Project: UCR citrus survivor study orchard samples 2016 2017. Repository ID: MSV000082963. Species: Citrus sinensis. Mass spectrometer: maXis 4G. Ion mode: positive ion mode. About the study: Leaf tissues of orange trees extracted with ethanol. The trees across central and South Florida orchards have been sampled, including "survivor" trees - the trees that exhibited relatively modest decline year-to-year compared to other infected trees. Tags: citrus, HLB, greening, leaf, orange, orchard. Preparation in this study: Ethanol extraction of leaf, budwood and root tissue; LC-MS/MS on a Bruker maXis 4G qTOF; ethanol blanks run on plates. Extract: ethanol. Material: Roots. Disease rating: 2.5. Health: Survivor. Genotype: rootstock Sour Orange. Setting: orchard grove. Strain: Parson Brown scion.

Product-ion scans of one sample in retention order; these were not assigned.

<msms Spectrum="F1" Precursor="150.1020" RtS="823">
<m_z>80.9447 82.9460 110.0674 121.0746 121.9642 123.0891 124.0857 150.1033</m_z>
<I>17 13 10 16 8 13 10 100</I>
</msms>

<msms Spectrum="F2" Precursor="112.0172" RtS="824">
<m_z>78.9925 79.9952 88.0053 89.0010 95.0573 97.0092 98.0074 98.0903 100.0130 102.0716 104.9339 105.8605 106.0137 107.0108 108.9812 109.0172 110.0147 112.0172</m_z>
<I>5 5 11 18 7 100 26 5 7 7 5 6 59 7 5 27 16 5</I>
</msms>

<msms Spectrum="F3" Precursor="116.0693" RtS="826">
<m_z>74.9342 88.0475 92.9451 94.9425 110.9553 116.0700</m_z>
<I>8 10 8 3 6 100</I>
</msms>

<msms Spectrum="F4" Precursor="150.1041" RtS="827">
<m_z>80.9473 124.0845 132.0822</m_z>
<I>100 19 30</I>
</msms>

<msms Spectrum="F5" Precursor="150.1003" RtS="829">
<m_z>82.9445 88.0741 90.0328 94.0582 95.0561 100.0371 110.0622 118.9613 123.0864 124.0824 133.0716 134.0689 136.0949 137.9906 150.1015</m_z>
<I>8 12 11 6 9 18 15 10 10 13 14 12 13 9 100</I>
</msms>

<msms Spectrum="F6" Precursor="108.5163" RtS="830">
<m_z>107.9645 108.0548 108.0722 108.5153</m_z>
<I>17 100 77 55</I>
</msms>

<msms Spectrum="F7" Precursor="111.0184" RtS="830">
<m_z>78.9951 83.9966 88.0034 88.1098 88.9978 97.0078 98.0069 100.0131 106.0140 107.0126 108.0103 109.0138</m_z>
<I>6 5 36 6 10 100 18 13 43 19 2 9</I>
</msms>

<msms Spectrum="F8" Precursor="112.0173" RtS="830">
<m_z>78.9978 88.0040 97.0087 97.0408 97.1301 97.9070 98.0055 98.8794 100.0085 100.9485 104.8794 106.0133 106.1265 107.0111 109.0174</m_z>
<I>9 30 100 6 6 10 18 11 10 5 3 55 5 19 42</I>
</msms>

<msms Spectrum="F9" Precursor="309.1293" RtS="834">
<m_z>80.9443 90.9754 107.9668 139.8760 140.9061 158.9693 162.0633 176.9735 190.0506 243.9398 263.1371 282.8287 307.1683 309.1270</m_z>
<I>8 29 6 9 12 15 10 4 8 9 7 10 15 100</I>
</msms>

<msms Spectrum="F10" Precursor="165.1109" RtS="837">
<m_z>83.0608 108.0448 118.9681 119.9716 122.0813 123.0823 124.0842 129.9692 141.0553 148.0849 149.0265 149.0675 165.1103</m_z>
<I>10 7 7 7 13 11 53 11 11 32 13 13 100</I>
</msms>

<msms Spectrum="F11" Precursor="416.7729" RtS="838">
<m_z>80.9269 80.9477 82.9443 123.0904 127.0701 146.9938 150.9341 190.9010 200.9358 206.9198 208.9087 248.8588 278.8753 299.1053 351.9625 372.8151 393.1232 415.0266</m_z>
<I>8 100 10 10 8 8 11 30 7 8 20 11 8 8 8 12 8 7</I>
</msms>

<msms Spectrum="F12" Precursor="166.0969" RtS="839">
<m_z>80.9457 83.0613 84.0601 84.0783 108.0419 111.0817 115.9623 123.0726 124.0860 125.0523 125.0809 126.0665 126.0779 148.0822 149.0705 150.0923 166.0982</m_z>
<I>10 24 8 14 11 14 9 7 35 10 19 11 12 21 26 6 100</I>
</msms>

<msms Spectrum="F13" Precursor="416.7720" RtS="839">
<m_z>80.9475 82.9448 90.9756 148.9317 151.0008 190.9024 198.8638 208.9047 211.0874 213.0565 226.9485 238.9034 250.9189 281.0773 284.9102 296.8264 330.8876 371.2369</m_z>
<I>100 29 18 9 13 34 11 9 11 9 21 9 10 9 9 10 13 9</I>
</msms>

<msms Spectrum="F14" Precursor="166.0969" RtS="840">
<m_z>80.9464 83.0546 124.0859 125.0739 125.1024 126.0660 146.9591 148.0874 149.0823 149.1022 166.0987</m_z>
<I>4 8 39 13 6 15 6 6 9 9 100</I>
</msms>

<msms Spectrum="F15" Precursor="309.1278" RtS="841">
<m_z>80.9302 80.9462 82.9457 90.9768 140.0652 140.9022 141.1647 162.0888 225.0175 258.9777 266.9500 268.2930 307.1086 309.1271</m_z>
<I>7 14 12 7 7 21 10 5 8 7 5 8 8 100</I>
</msms>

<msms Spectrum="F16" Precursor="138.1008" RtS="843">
<m_z>80.9436 84.0433 96.0687 115.9659 122.0704 138.1007</m_z>
<I>6 7 12 6 6 100</I>
</msms>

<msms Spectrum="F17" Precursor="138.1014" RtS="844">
<m_z>116.9691 121.0633 138.1031</m_z>
<I>7 6 100</I>
</msms>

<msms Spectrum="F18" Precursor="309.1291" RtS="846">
<m_z>82.9434 90.9735 140.8995 144.9933 161.0732 172.0062 174.9333 191.8975 228.8365 239.0966 256.9153 283.1653 288.8539 307.2235</m_z>
<I>29 38 100 42 48 40 48 27 46 35 25 71 42 42</I>
</msms>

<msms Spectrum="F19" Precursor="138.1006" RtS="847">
<m_z>80.9360 80.9475 94.0616 97.0752 110.0552 116.9683 118.9573 138.1011</m_z>
<I>4 5 3 6 4 3 3 100</I>
</msms>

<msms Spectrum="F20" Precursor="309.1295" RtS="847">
<m_z>79.0535 90.9359 90.9748 107.9684 140.9039 147.1198 171.0180 213.1327 238.8972 240.8998 245.9541 266.9481 279.1534 285.0139 288.8569 294.1338 301.9630 309.1291</m_z>
<I>9 9 10 9 8 9 10 7 8 10 8 8 13 9 8 10 7 100</I>
</msms>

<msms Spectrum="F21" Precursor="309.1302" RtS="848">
<m_z>80.9468 82.9433 90.9747 140.0823 148.9352 172.9744 175.0364 182.8719 184.8860 210.0781 233.2240 242.8362 273.1577 280.1387 285.0053 288.1406 309.1318</m_z>
<I>16 8 8 5 5 9 7 10 6 10 6 8 6 4 5 6 100</I>
</msms>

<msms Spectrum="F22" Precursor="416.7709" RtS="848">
<m_z>80.9465 82.9423 140.9717 148.0338 158.9613 190.8988 213.0640 242.8478 246.9283 248.1146 250.8519 262.2573 278.9550 284.9109 310.7975 354.9747 376.9489 415.2237</m_z>
<I>100 26 13 12 22 12 21 13 13 10 12 13 11 11 14 13 18 12</I>
</msms>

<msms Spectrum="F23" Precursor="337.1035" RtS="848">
<m_z>107.9700 147.0117 167.9145 172.9894 188.9459 197.0630 209.0591 259.0125 295.0168 331.9809 335.2124 337.1057</m_z>
<I>23 11 12 17 5 9 10 12 8 14 7 100</I>
</msms>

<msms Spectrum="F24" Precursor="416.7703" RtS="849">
<m_z>80.9473 113.1304 158.9590 184.8905 190.9003 203.9757 208.9962 216.9335 246.0381 247.8230 252.1107 252.1617 267.8628 268.8297 347.0158 360.8599 371.7941 396.3105</m_z>
<I>100 9 20 10 15 9 9 13 10 11 9 9 9 11 9 11 9 10</I>
</msms>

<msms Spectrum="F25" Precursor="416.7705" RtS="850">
<m_z>80.9472 82.9458 90.9777 107.9636 136.9937 158.9661 184.9830 190.9038 242.8432 248.8615 258.9498 281.8287 281.9095 282.9033 294.0681 298.8861 299.0584 300.7977</m_z>
<I>100 8 7 14 8 9 7 8 7 11 12 9 8 7 8 8 7 9</I>
</msms>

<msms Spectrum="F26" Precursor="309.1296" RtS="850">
<m_z>80.9476 90.9749 128.1409 138.9051 153.1607 166.0810 169.0452 193.0720 197.0340 226.9465 238.9200 239.1184 242.9217 254.8951 263.1252 307.1808 307.2312 309.1302</m_z>
<I>20 20 9 8 13 9 8 10 13 8 9 8 7 11 9 10 14 100</I>
</msms>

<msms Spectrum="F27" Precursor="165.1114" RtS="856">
<m_z>83.0591 106.0615 121.9751 123.0901 124.0842 125.0853 132.0700 141.0639 146.9871 149.0812 161.0722 165.1116</m_z>
<I>19 4 7 12 23 6 11 5 6 9 6 100</I>
</msms>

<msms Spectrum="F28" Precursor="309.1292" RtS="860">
<m_z>80.9459 111.1134 113.9807 138.9021 156.1682 159.1113 172.0056 179.0899 189.1684 208.9146 239.0868 240.8984 240.9583 241.0453 268.3018 293.0874 307.1490 309.1293</m_z>
<I>19 7 7 10 8 13 8 7 8 8 8 10 8 9 10 8 10 100</I>
</msms>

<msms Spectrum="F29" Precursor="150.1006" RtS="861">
<m_z>80.9467 82.9402 90.9724 104.9883 111.0630 120.9857 124.0874 133.0762 133.9292 134.0675 136.0949 150.1007</m_z>
<I>39 15 5 5 10 13 9 8 6 13 8 100</I>
</msms>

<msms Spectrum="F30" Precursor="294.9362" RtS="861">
<m_z>80.9449 90.9748 108.9883 139.0719 155.0596 158.9623 161.1050 177.0813 184.8878 193.0625 226.9489 230.9925 235.2454 238.9527 253.0185 254.2438 277.0712 294.9348</m_z>
<I>10 59 12 8 9 100 10 11 14 9 71 8 8 12 8 8 8 19</I>
</msms>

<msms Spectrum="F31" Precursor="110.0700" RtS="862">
<m_z>88.0037 89.0020 97.0087 100.0128 106.0153 110.0699</m_z>
<I>16 6 24 4 5 100</I>
</msms>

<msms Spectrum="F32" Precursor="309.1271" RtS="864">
<m_z>82.9441 106.9487 107.9669 132.0297 134.0083 140.9048 170.9736 185.0705 211.1222 240.9023 253.9987 266.2837 268.0581 268.2949 279.2529 284.0054 293.0759 309.1253</m_z>
<I>14 12 20 11 11 11 8 10 8 9 9 11 11 14 16 12 11 100</I>
</msms>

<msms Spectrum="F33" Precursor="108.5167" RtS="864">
<m_z>80.9367 93.0410</m_z>
<I>100 90</I>
</msms>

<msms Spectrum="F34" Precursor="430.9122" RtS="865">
<m_z>80.9449 90.9780 158.9619 159.9725 161.0154 176.0624 184.8847 226.9511 227.9490 231.0611 236.2427 262.0391 264.9194 306.9042 318.9922 362.9186 411.3075 428.2328</m_z>
<I>12 14 31 7 9 9 15 100 10 7 7 6 8 9 7 17 10 9</I>
</msms>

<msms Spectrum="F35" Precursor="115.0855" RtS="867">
<m_z>91.0043 95.9484 109.0147 112.0111 115.0862</m_z>
<I>9 6 12 9 100</I>
</msms>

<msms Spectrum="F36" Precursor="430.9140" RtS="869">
<m_z>82.9428 90.9758 158.9600 176.9753 180.8660 184.8860 198.8642 216.9251 226.9485 260.8173 291.8286 292.9710 294.9393 296.0035 301.8585 306.0118 306.2099 373.9778</m_z>
<I>7 14 31 5 6 10 5 5 100 5 8 5 19 6 5 6 6 5</I>
</msms>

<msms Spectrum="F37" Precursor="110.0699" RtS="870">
<m_z>82.0738 82.9373 88.0035 97.0080 104.9817 106.0138 110.0699</m_z>
<I>4 3 3 15 2 9 100</I>
</msms>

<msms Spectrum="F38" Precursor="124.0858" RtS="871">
<m_z>83.0610 124.0861</m_z>
<I>1 100</I>
</msms>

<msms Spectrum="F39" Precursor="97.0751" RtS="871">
<m_z>80.9368 97.0752</m_z>
<I>8 100</I>
</msms>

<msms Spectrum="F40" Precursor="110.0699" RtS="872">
<m_z>86.0060 88.0034 89.0036 92.0468 97.0088 100.0088 106.0131 108.0734 110.0698</m_z>
<I>4 13 5 3 19 4 7 4 100</I>
</msms>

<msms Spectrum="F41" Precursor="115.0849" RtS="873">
<m_z>114.0910 115.0499 115.0846 115.1176</m_z>
<I>14 6 100 13</I>
</msms>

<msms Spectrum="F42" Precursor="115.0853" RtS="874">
<m_z>114.0702 114.0901 114.1256 114.9215 115.0852 115.1055 115.1209</m_z>
<I>18 24 13 4 100 12 11</I>
</msms>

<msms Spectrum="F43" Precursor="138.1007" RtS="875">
<m_z>96.0776 97.0776 99.0760 99.0947 101.0131 116.9689 123.0650 136.0903 138.1006</m_z>
<I>2 3 2 3 5 2 3 2 100</I>
</msms>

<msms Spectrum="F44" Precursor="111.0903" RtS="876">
<m_z>78.9980 83.0598 84.9424 88.0030 89.0025 90.0008 97.0078 98.0071 98.9359 100.0143 101.0745 104.9530 106.0135 107.0118 109.0185 111.0909</m_z>
<I>4 1 2 10 5 2 16 5 1 5 1 2 20 4 4 100</I>
</msms>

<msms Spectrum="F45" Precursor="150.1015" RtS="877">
<m_z>121.0815 131.0774 132.0519 133.0750 137.8713 150.1031</m_z>
<I>8 9 6 11 5 100</I>
</msms>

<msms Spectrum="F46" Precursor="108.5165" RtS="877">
<m_z>82.0654 87.9968 95.0596 98.9497 101.0137 106.0136</m_z>
<I>52 70 80 50 67 100</I>
</msms>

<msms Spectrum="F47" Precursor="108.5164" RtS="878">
<m_z>79.0010 79.9351 87.0021 88.0014 89.0056 96.0065 97.0069 98.0124 100.0124 101.0114 106.0147 107.0113</m_z>
<I>8 7 19 9 5 19 21 100 7 9 37 7</I>
</msms>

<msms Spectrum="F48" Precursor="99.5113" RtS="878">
<m_z>78.9981 87.0018 88.0030 91.0053 97.0087 98.0066</m_z>
<I>5 3 35 2 100 16</I>
</msms>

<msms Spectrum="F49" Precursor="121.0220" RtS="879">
<m_z>74.9409 92.9789 96.9356 109.0151 111.0010 111.0734 112.9648 115.9623 116.9536 116.9781 118.9618 119.0210</m_z>
<I>57 53 18 37 43 53 100 28 28 35 34 41</I>
</msms>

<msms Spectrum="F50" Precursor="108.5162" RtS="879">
<m_z>77.9980 80.1070 86.0025 87.0031 88.0060 95.0102 96.0080 97.0082 97.9879 98.0122 99.0179 100.0066 100.9433 104.0344 105.0138 106.0122 106.0287</m_z>
<I>5 3 3 52 12 6 32 3 4 100 2 4 3 3 3 3 3</I>
</msms>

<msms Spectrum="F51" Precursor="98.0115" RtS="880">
<m_z>86.0059 87.0036 88.0056 96.0075</m_z>
<I>34 22 98 100</I>
</msms>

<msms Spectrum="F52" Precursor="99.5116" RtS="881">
<m_z>77.9969 87.0037 88.0036 89.0011 90.9454 92.9478 96.0079 97.0086 98.0066</m_z>
<I>3 32 23 5 5 7 31 100 6</I>
</msms>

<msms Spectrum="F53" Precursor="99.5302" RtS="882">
<m_z>78.9971 79.0182 87.0027 88.0041 88.0233 88.9999 90.9473 93.9986 96.0084 97.0088 97.0280 98.0079</m_z>
<I>4 5 83 27 12 4 8 5 100 85 15 10</I>
</msms>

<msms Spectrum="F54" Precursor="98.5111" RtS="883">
<m_z>77.0011 77.9990 82.9940 87.0040 87.1099 88.0044 88.0205 88.0691 90.9471 96.0078 97.0081</m_z>
<I>2 6 5 100 2 9 3 3 16 80 12</I>
</msms>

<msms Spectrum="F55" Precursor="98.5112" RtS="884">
<m_z>76.0391 82.9968 86.0056 87.0033 87.0448 88.0034 88.0211 89.0006 90.9463 92.9823 95.0117 96.0083 96.1297 97.0085</m_z>
<I>4 2 6 100 3 7 2 2 5 3 4 88 2 5</I>
</msms>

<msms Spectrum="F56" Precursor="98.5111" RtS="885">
<m_z>86.0062 86.9550 87.0032 90.9483 95.0110 96.0085 97.0093</m_z>
<I>5 3 78 4 9 100 16</I>
</msms>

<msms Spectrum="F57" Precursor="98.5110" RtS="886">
<m_z>77.9969 86.0058 86.9791 87.0032 90.0077 90.9465 93.0090 95.0115 96.0083 97.0091</m_z>
<I>9 6 6 100 2 6 2 10 92 17</I>
</msms>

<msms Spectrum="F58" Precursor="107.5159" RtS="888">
<m_z>74.9454 86.0047 95.0114 97.0048 98.0191</m_z>
<I>12 89 100 7 16</I>
</msms>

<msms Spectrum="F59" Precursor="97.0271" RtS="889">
<m_z>82.9940 86.0055 87.0040 90.9473 95.0119</m_z>
<I>8 21 100 13 16</I>
</msms>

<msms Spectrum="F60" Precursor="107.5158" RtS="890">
<m_z>78.9956 86.0055 87.0054 95.0102 96.0083 97.0047 98.0160 105.0091 105.0469 105.0648</m_z>
<I>13 100 20 18 32 20 18 20 11 7</I>
</msms>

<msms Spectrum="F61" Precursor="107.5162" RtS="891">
<m_z>77.0022 78.9950 86.0053 86.9996 90.9466 92.9503 93.0204 94.9738 95.0114 104.0140</m_z>
<I>18 27 100 29 12 14 13 12 17 25</I>
</msms>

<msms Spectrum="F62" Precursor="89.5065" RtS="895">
<m_z>77.9981 86.0063 87.0031</m_z>
<I>6 8 100</I>
</msms>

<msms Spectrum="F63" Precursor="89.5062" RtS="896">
<m_z>77.9972 86.0046 87.0031</m_z>
<I>3 4 100</I>
</msms>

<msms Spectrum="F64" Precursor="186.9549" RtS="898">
<m_z>90.9471 97.9693 105.9325 113.9619 117.9799 118.9415 119.9481 119.9753 121.9674 128.9534 131.9677 135.9444 136.9549 145.9303 153.9539 161.9476 163.9395 181.9489</m_z>
<I>23 19 21 24 26 38 26 17 21 37 18 17 38 33 39 19 100 90</I>
</msms>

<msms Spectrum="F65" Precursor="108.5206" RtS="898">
<m_z>78.0004 79.9435 81.9368 86.0049 87.0035 90.0070 90.9478 95.0096 95.0429 96.0088 96.0993 97.0120 99.0137 99.9481 100.9405 105.0129</m_z>
<I>7 3 4 7 100 3 19 3 3 69 4 8 6 18 2 4</I>
</msms>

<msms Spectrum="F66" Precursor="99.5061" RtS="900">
<m_z>74.9365 76.9963 86.0069 87.0034 88.0033 89.9400 90.9464 96.0090 97.0086 97.9737 98.0002</m_z>
<I>4 2 2 100 2 2 11 52 8 4 3</I>
</msms>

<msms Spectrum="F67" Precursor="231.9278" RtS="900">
<m_z>84.0805 114.9705 121.9734 135.0479 145.0640 157.0607 168.9252 175.0297 183.9464 184.9373 186.9338 208.9371 209.9503 213.9246 214.0591 226.8893 226.9550 230.0890</m_z>
<I>14 13 16 17 13 15 27 16 15 13 23 24 19 20 19 13 19 100</I>
</msms>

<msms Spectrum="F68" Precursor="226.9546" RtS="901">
<m_z>91.0529 97.9750 114.9700 128.9472 131.0448 157.0629 159.9746 163.9394 175.0355 179.9516 181.9501 184.9629 186.9544 194.9506 201.0573 202.9693 204.9665 213.0539</m_z>
<I>15 16 17 21 17 15 14 84 17 17 100 24 60 18 18 20 33 43</I>
</msms>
